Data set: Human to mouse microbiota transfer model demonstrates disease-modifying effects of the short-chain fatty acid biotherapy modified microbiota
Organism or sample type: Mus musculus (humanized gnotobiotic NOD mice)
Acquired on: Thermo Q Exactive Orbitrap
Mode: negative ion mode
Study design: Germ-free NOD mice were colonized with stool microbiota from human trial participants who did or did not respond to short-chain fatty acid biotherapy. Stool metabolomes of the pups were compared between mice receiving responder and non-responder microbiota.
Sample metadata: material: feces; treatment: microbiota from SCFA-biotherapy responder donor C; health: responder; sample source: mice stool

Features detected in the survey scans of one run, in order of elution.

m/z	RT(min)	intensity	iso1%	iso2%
230.0757	9.67	2.1e5	-	-
236.0565	9.68	1.1e6	-	-
231.1237	9.68	5.1e5	-	-
217.0546	9.68	4.2e5	-	-
180.9811	9.68	3.7e5	-	-
245.0933	9.70	2.5e6	-	-
191.0018	9.70	9.3e5	-	-
342.1668	9.70	8.3e5	25	-
206.9764	9.70	4.0e5	-	-
256.1188	9.70	3.3e5	-	-
220.0634	9.70	2.6e5	-	-
367.1506	9.70	2.1e5	-	-
283.0642	9.71	1.1e6	-	-
262.0579	9.71	5.6e5	-	-
184.0250	9.71	3.9e5	-	-
140.0352	9.71	2.6e5	-	-
236.0675	9.71	2.6e5	-	-
370.1445	9.71	2.5e5	-	-
160.0614	9.73	1.2e6	-	-
176.9861	9.73	7.7e5	-	-
403.1221	9.73	2.8e5	-	-
281.0658	9.73	2.3e5	-	-
292.0825	9.73	2.2e5	-	-
398.5760	9.74	1.5e6	-	-
375.1194	9.74	5.3e5	-	-
291.1092	9.74	4.5e5	-	-
220.0364	9.74	4.3e5	-	-
290.0681	9.74	2.7e5	-	-
179.0459	9.74	2.6e5	-	-
201.0879	9.74	2.3e5	-	-
275.0911	9.74	2.2e5	-	-
206.9892	9.76	1.0e6	-	-
190.0719	9.76	6.0e5	-	-
568.1374	9.76	5.2e5	-	-
523.2506	9.76	4.1e5	-	-
206.9810	9.76	3.3e5	-	-
329.1352	9.76	3.1e5	-	-
288.0547	9.76	2.2e5	-	-
798.1590	9.77	5.6e5	35	-
147.0572	9.77	4.5e5	-	-
